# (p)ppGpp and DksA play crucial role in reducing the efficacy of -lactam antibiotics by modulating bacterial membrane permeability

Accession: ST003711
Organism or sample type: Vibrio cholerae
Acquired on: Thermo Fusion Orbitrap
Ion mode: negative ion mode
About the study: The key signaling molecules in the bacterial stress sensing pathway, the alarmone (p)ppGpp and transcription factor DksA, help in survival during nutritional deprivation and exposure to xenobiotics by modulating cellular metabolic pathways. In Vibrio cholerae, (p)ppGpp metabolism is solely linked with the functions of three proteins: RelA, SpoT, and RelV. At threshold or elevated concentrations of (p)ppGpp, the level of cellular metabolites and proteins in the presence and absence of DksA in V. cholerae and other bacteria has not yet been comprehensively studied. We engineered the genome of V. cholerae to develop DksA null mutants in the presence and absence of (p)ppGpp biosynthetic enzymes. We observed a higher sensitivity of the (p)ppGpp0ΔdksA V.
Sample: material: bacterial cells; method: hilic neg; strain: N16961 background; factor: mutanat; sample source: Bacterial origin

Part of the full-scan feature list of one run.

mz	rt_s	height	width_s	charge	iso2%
584.7926	402	8.2e3	25	-	-
282.2522	402	7.9e3	53	-	-
136.0403	402	5.4e3	19	-	-
119.9468	402	5.3e3	21	-	-
192.9586	402	5.1e3	16	-	-
368.8539	402	5.1e3	25	-	-
143.9913	402	5.0e3	23	-	-
562.7456	402	4.9e3	18	-	-
222.9681	402	4.9e3	27	-	-
119.0249	402	4.9e3	23	-	-
666.1103	404	3.4e4	7	1	-
94.9249	404	1.9e4	28	-	-
169.8772	404	1.4e4	39	-	-
702.0868	404	1.2e4	7	-	-
135.9208	404	1.1e4	28	-	-
740.0431	404	8.7e3	7	-	-
802.0431	404	7.9e3	9	-	-
245.1144	404	7.5e3	7	-	-
205.1598	404	7.4e3	46	-	-
373.2095	404	6.3e3	7	-	-
440.7238	404	5.6e3	25	-	-
110.8999	404	5.5e3	27	-	-
218.0065	404	4.7e3	23	-	-
174.9924	406	1.5e4	32	-	-
345.1781	406	1.1e4	16	-	-
102.9566	406	6.4e3	21	-	-
113.0606	406	5.6e3	39	-	-
390.2944	406	4.8e3	27	-	-
172.1060	406	4.8e3	35	-	-
217.1194	407	2.2e4	7	-	-
185.0819	407	9.3e3	55	-	-
180.8400	407	8.8e3	21	-	-
125.0355	407	8.1e3	37	-	-
124.0402	407	7.4e3	57	-	-
191.1077	407	7.1e3	34	-	-
160.9113	407	6.5e3	21	-	-
127.0147	407	6.1e3	50	-	-
586.7902	407	5.9e3	21	-	-
269.2488	409	8.8e3	57	-	-
281.0910	409	8.3e3	12	-	-
166.0508	409	8.2e3	55	-	-
112.9991	409	7.6e3	58	-	-
256.8821	409	7.2e3	19	-	-
135.0311	409	7.0e3	53	-	-
470.8415	409	5.9e3	19	-	-
568.8187	409	4.8e3	9	-	-
92.9278	411	2.8e4	28	-	-
231.1351	411	1.6e4	7	-	-
273.0319	411	1.4e4	9	-	-
106.0409	411	1.1e4	37	-	-
510.8600	411	1.0e4	27	-	-
328.8173	411	9.0e3	30	-	-
366.8564	411	8.1e3	28	-	-
417.3225	411	7.4e3	46	-	-
330.8146	411	6.9e3	25	-	-
560.7480	411	6.7e3	18	-	-
118.0409	411	6.0e3	39	-	-
125.9001	411	5.9e3	12	-	-
151.0400	411	5.9e3	41	-	-
486.8155	413	1.4e4	25	-	-
178.8429	413	1.3e4	35	-	-
91.0300	413	9.8e3	57	-	-
391.0212	413	9.7e3	87	-	-
178.8408	413	8.8e3	46	-	-
346.7887	413	8.6e3	30	-	-
172.9579	413	8.3e3	23	-	-
140.9860	413	7.7e3	37	-	-
294.1793	413	6.2e3	44	-	-
270.9162	413	6.1e3	19	-	-
78.9187	413	5.8e3	27	-	-
112.0232	413	5.4e3	37	-	-
158.1266	413	5.4e3	19	-	-
434.8647	413	5.4e3	19	-	-
212.8741	413	5.1e3	12	-	-
262.9554	413	5.0e3	11	-	-
127.0399	413	4.8e3	37	-	-
466.8703	413	4.8e3	12	-	-
725.2362	414	3.7e4	7	-	-
227.0440	414	2.4e4	9	-	-
167.8775	414	1.6e4	53	-	-
254.8848	414	1.6e4	25	-	-
176.8433	414	1.4e4	35	-	-
228.8481	414	1.2e4	16	-	-
159.1025	414	9.5e3	53	-	-
246.8143	414	9.4e3	23	-	-
325.0212	414	9.3e3	7	-	-
94.9804	414	8.1e3	25	-	-
242.9855	414	7.0e3	41	-	-
279.2332	414	7.0e3	46	-	-
230.8403	414	6.8e3	21	-	-
262.8456	414	6.5e3	25	-	-
225.1861	414	6.3e3	48	-	-
578.7195	414	5.4e3	21	-	-
372.8127	414	5.2e3	18	-	-
248.1739	414	4.9e3	21	-	-
278.9293	416	2.1e4	21	-	-
236.9187	416	1.3e4	25	-	-
502.7896	416	1.3e4	30	-	-
310.8513	416	8.3e3	18	-	-
368.8933	416	8.0e3	23	-	-
158.9116	416	7.2e3	35	-	-
354.8594	416	6.9e3	30	-	-
608.8370	416	6.6e3	25	-	-
215.0099	416	6.0e3	46	-	-
378.2280	416	5.6e3	25	-	-
167.9832	416	5.4e3	27	-	-
123.0086	416	5.2e3	35	-	-
270.8588	418	3.2e4	21	-	-
334.8384	418	2.4e4	9	-	-
160.9492	418	2.3e4	9	-	-
236.8613	418	2.0e4	11	-	-
370.8335	418	1.8e4	18	-	-
272.8562	418	1.6e4	23	-	-
326.8252	418	1.5e4	16	-	-
424.8024	418	1.3e4	5	-	-
134.9255	418	1.0e4	23	-	-
370.8150	418	7.9e3	9	-	-
90.9357	418	6.5e3	12	-	-
328.8228	418	6.5e3	9	-	-
414.8412	418	4.7e3	35	-	-
252.8926	420	5.8e4	12	-	-
350.8697	420	4.1e4	11	-	-
296.8825	420	3.5e4	12	-	-
394.8595	420	3.5e4	11	-	-
448.8467	420	3.4e4	11	-	-
492.8368	420	2.5e4	9	-	-
432.8155	420	2.0e4	7	-	-
564.7898	420	2.0e4	12	-	-
224.1657	420	1.7e4	27	-	-
116.9594	420	1.7e4	11	-	-
156.9651	420	1.4e4	12	-	-
254.8907	420	1.3e4	12	-	-
530.7926	420	1.2e4	9	-	-
352.8678	420	1.2e4	11	-	-
494.8346	420	8.8e3	7	-	-
336.8541	420	8.1e3	7	-	-
87.0450	420	7.5e3	37	-	-
576.7979	420	7.5e3	7	-	-
434.8310	420	7.5e3	7	-	-
298.8806	420	6.6e3	12	-	-
546.8240	422	1.6e4	7	-	-
144.9543	422	1.2e4	7	-	-
396.8576	422	1.0e4	9	-	-
430.8548	422	8.8e3	12	-	-
272.8743	422	6.8e3	7	-	-
532.8083	422	6.1e3	7	-	-
378.8646	423	5.1e4	9	-	-
157.0152	423	4.8e4	11	-	-
280.8876	423	4.5e4	11	-	-
396.8939	423	4.3e4	7	-	-
476.8416	423	4.3e4	9	-	-
298.9170	423	3.7e4	7	-	-
384.8671	423	3.6e4	11	-	-
494.8711	423	3.2e4	7	-	-
426.8777	423	3.1e4	7	-	-
286.8901	423	3.1e4	11	-	-
770.7729	423	3.1e4	7	-	-
674.7940	423	3.0e4	7	-	-
688.7910	423	3.0e4	7	-	-
482.8441	423	2.6e4	9	-	-
576.8168	423	2.6e4	7	-	-
644.8012	423	2.4e4	9	-	-
118.9306	423	2.4e4	11	-	-
386.8648	423	2.3e4	9	-	-
590.8140	423	2.0e4	9	-	-
690.8081	423	2.0e4	7	-	-
484.8418	423	1.9e4	7	-	-
590.8501	423	1.9e4	7	-	-
478.8397	423	1.8e4	7	-	-
230.9235	423	1.8e4	7	-	-
634.8408	423	1.8e4	7	-	-
288.8875	423	1.7e4	11	-	-
212.9573	423	1.6e4	9	-	-
380.8802	423	1.5e4	7	-	-
412.9078	423	1.5e4	7	-	-
380.8628	423	1.5e4	7	-	-
314.8851	423	1.5e4	7	-	-
187.0014	423	1.5e4	7	-	-
690.7888	423	1.5e4	7	-	-
762.7418	423	1.3e4	5	-	-
156.8732	423	1.3e4	7	-	-
282.8857	423	1.1e4	9	-	-
592.8119	423	1.1e4	7	-	-
450.8450	423	1.0e4	7	-	-
256.9473	423	9.1e3	7	-	-
528.8319	423	8.3e3	9	-	-
156.9086	423	7.2e3	7	-	-
136.9415	423	6.8e3	32	-	-
786.7870	425	4.9e4	5	-	-
324.9138	425	4.9e4	7	-	-
114.9801	425	4.7e4	12	-	-
356.9414	425	4.6e4	5	-	-
330.8981	425	4.1e4	7	-	-
139.9755	425	3.5e4	9	-	-
606.8638	425	3.4e4	7	-	-
242.9505	425	3.3e4	7	-	-
650.8539	425	3.2e4	7	-	-
454.8994	425	2.8e4	7	-	-
552.8764	425	2.7e4	7	-	-
354.9247	425	2.7e4	7	-	-
428.8752	425	2.2e4	7	-	-
510.8846	425	1.7e4	7	-	-
772.7715	425	1.7e4	7	-	-
226.9366	425	1.6e4	7	-	-
314.9308	425	1.6e4	7	-	-
143.9704	425	1.4e4	7	-	-
840.7553	425	1.4e4	7	-	-
744.7750	425	8.1e3	11	-	-
576.9522	430	5.6e4	5	-	-
178.9726	430	5.3e4	14	-	-
494.9490	430	4.5e4	5	-	-
717.9670	432	3.9e4	5	-	-
102.9566	432	3.3e4	33	-	-
260.9760	432	3.2e4	23	-	-
200.9725	432	2.7e4	30	-	-
266.9631	432	2.7e4	19	-	-
446.9638	434	3.1e4	26	-	-
368.9769	434	2.6e4	18	-	-
884.9570	434	2.6e4	26	-	-
143.0252	434	2.2e4	12	-	-
282.9579	436	5.0e4	30	-	-
632.9522	436	4.5e4	11	-	-
796.9579	436	4.3e4	25	-	-
364.9610	436	4.2e4	23	-	-
866.9781	436	4.1e4	21	-	-
348.9664	436	3.9e4	14	-	-
600.9713	436	3.4e4	12	-	-
639.9569	436	2.8e4	12	-	-
682.9736	436	2.5e4	28	-	-
484.9774	436	2.4e4	14	-	-
966.9603	436	2.2e4	25	-	-
412.9918	436	2.0e4	25	-	-
755.9534	436	2.0e4	16	-	-
565.9692	436	1.9e4	9	-	-
702.9710	437	5.2e4	25	-	-
194.9887	437	5.1e4	19	-	-
784.9748	437	5.0e4	18	-	-
553.9889	437	4.5e4	14	2	-
912.9519	437	4.3e4	21	-	-
885.9653	437	4.2e4	21	-	-
567.9860	437	4.1e4	23	2	-
845.9679	437	4.1e4	21	-	-
606.9708	437	3.6e4	9	-	-
140.9151	437	3.6e4	9	-	-
512.9871	437	3.6e4	25	-	-
942.9987	437	3.2e4	19	-	-
636.4933	437	3.0e4	19	-	-
960.9637	437	2.9e4	18	-	-
430.9691	437	2.9e4	14	-	-
304.9726	437	2.9e4	25	-	-
729.9756	437	2.7e4	12	-	-
140.8328	437	2.5e4	28	-	-
994.9560	437	2.5e4	16	-	-
802.9538	437	2.5e4	16	-	-
140.9754	437	2.5e4	28	-	-
748.9459	437	2.5e4	10	-	-
84.9905	437	2.4e4	33	-	-
223.0505	437	2.3e4	18	-	-
386.9538	437	2.2e4	16	-	-
512.9725	437	2.0e4	21	-	-
904.9872	437	1.9e4	16	-	-
386.9434	437	1.7e4	12	-	-
445.9883	437	1.7e4	23	-	-
822.9834	437	1.6e4	16	-	-
442.0017	437	1.6e4	11	-	-
446.9822	439	5.4e4	26	-	-
579.9663	439	5.2e4	18	-	-
198.9756	439	5.1e4	30	-	-
661.9700	439	5.0e4	25	-	-
545.9729	439	4.8e4	18	1	-
577.0097	439	4.3e4	26	-	-
688.9738	439	4.2e4	23	-	-
744.4741	439	3.0e4	7	-	-
140.9464	439	2.9e4	28	-	-
494.9954	439	2.9e4	26	-	-
644.9742	439	2.8e4	12	-	-
303.6153	439	2.5e4	9	-	-
623.9825	439	2.4e4	16	-	-
609.4895	439	2.3e4	18	-	-
141.1194	439	2.2e4	18	-	-
769.0093	439	2.2e4	9	-	-
830.9491	439	2.2e4	25	-	-
141.0587	439	2.1e4	26	-	-
628.9655	439	2.0e4	16	-	-
141.0688	439	2.0e4	28	-	-
504.9711	439	1.9e4	12	-	-
595.4919	439	1.9e4	21	-	-
316.9843	439	1.9e4	12	-	-
141.1173	441	4.4e4	12	-	-
528.9850	441	4.1e4	25	-	-
620.9681	441	3.8e4	26	-	-
387.1186	441	3.5e4	23	-	-
182.0128	441	3.5e4	25	-	-
948.9810	441	3.3e4	16	-	-
141.0408	441	2.4e4	30	-	-
141.0433	441	2.2e4	28	-	-
171.0274	441	2.1e4	32	-	-
222.9883	441	2.0e4	25	-	-
140.9844	441	1.6e4	14	-	-
719.9704	441	1.4e4	11	-	-
669.4792	443	5.1e4	25	2	-
647.9722	443	3.7e4	26	-	-
82.0031	443	3.6e4	23	-	-
587.4762	443	3.3e4	23	-	-
807.9907	443	3.0e4	21	-	-
785.4761	443	2.5e4	19	-	-
141.0521	443	2.4e4	28	-	-
141.0700	443	2.1e4	28	-	-
141.0641	443	1.9e4	28	-	-
635.0157	443	1.6e4	19	-	-
947.0334	444	5.3e4	23	-	-
676.9933	444	4.4e4	19	-	-
643.9840	444	3.1e4	25	-	-
814.4969	444	3.1e4	19	-	-
845.4666	444	2.6e4	18	-	-
814.0189	444	2.2e4	16	-	-
800.0498	444	2.0e4	9	-	-
141.0569	444	1.7e4	30	-	-
141.0718	444	1.7e4	18	-	-
687.0073	446	5.6e4	23	-	-
895.9985	446	5.6e4	16	-	-
937.0012	446	5.3e4	19	-	-
996.9911	446	5.1e4	16	-	-
635.9918	446	4.9e4	23	-	-
985.5121	446	4.9e4	14	-	-
710.4813	446	4.8e4	23	-	-
673.0285	446	4.8e4	23	-	-
347.0199	446	4.7e4	26	-	-
691.4924	446	4.6e4	21	2	-
825.9762	446	4.5e4	21	-	-
978.0021	446	4.4e4	16	-	-
878.9610	446	4.4e4	23	-	-
967.9688	446	4.1e4	16	-	-
995.0428	446	4.1e4	12	-	-
773.4954	446	4.0e4	18	-	-
166.9937	446	3.5e4	32	-	-
945.0099	446	3.5e4	11	-	-
721.9599	446	3.4e4	19	-	-
679.0104	446	3.3e4	16	-	-
896.5006	446	3.0e4	18	-	-
792.9856	446	2.7e4	11	-	-
645.5179	446	2.4e4	14	-	-
466.3387	446	2.3e4	19	-	-
223.9090	446	2.1e4	16	-	-
978.5050	446	2.1e4	16	-	-
528.9674	446	1.9e4	19	-	-
414.0066	446	1.9e4	19	-	-
617.2242	446	1.8e4	14	-	-
141.0490	446	1.7e4	30	-	-
922.9753	446	1.7e4	19	-	-
720.0119	448	5.4e4	18	2	-
803.9631	448	5.1e4	23	-	-
833.4859	448	4.6e4	19	2	-
304.9583	448	4.5e4	26	-	-
838.5455	448	4.4e4	14	-	-
303.6108	448	4.3e4	19	-	-
140.9924	448	4.2e4	30	-	-
628.4776	448	4.0e4	21	2	-
306.4421	448	3.9e4	16	-	-
389.0600	448	3.6e4	19	-	-
385.0086	448	3.6e4	21	-	-
386.9316	448	2.9e4	23	-	-
222.9787	448	2.8e4	28	-	-
610.9883	448	2.6e4	23	-	-
995.5449	448	2.3e4	11	-	-
790.0339	448	2.3e4	21	-	-
907.9795	448	2.2e4	23	-	-
222.1366	448	2.1e4	23	-	-
305.0796	448	2.1e4	12	-	-
370.0114	448	2.0e4	18	-	-
468.9032	448	1.9e4	19	-	-
954.5431	448	1.9e4	19	-	-
126.9835	448	1.4e4	26	-	-
686.5196	450	5.5e4	16	-	-
781.0041	450	5.4e4	19	-	-
913.0395	450	4.6e4	18	2	-
872.0369	450	4.1e4	14	-	-
884.5199	450	3.7e4	9	-	-
304.9553	450	3.7e4	23	-	-
265.0168	450	3.7e4	30	-	-
141.0869	450	3.7e4	26	-	-
305.0717	450	3.6e4	23	-	-
616.9985	450	3.4e4	19	-	-
831.0364	450	3.3e4	21	-	-
685.9764	450	3.2e4	19	-	-
144.0243	450	2.8e4	26	-	-
577.5665	450	2.4e4	16	-	-
989.9829	450	2.1e4	16	-	-
281.9822	450	1.8e4	25	-	-
843.5186	451	5.8e4	14	-	-
920.5486	451	5.6e4	11	-	-
905.0112	451	5.2e4	19	-	-
961.5499	451	5.0e4	11	-	-
954.0401	451	5.0e4	12	-	-
797.5440	451	4.8e4	16	-	-
306.4463	451	4.2e4	18	-	-
225.1108	451	3.6e4	28	-	-
553.0119	451	3.6e4	25	-	-
691.2087	451	3.3e4	21	-	-
511.0268	451	3.2e4	25	-	-
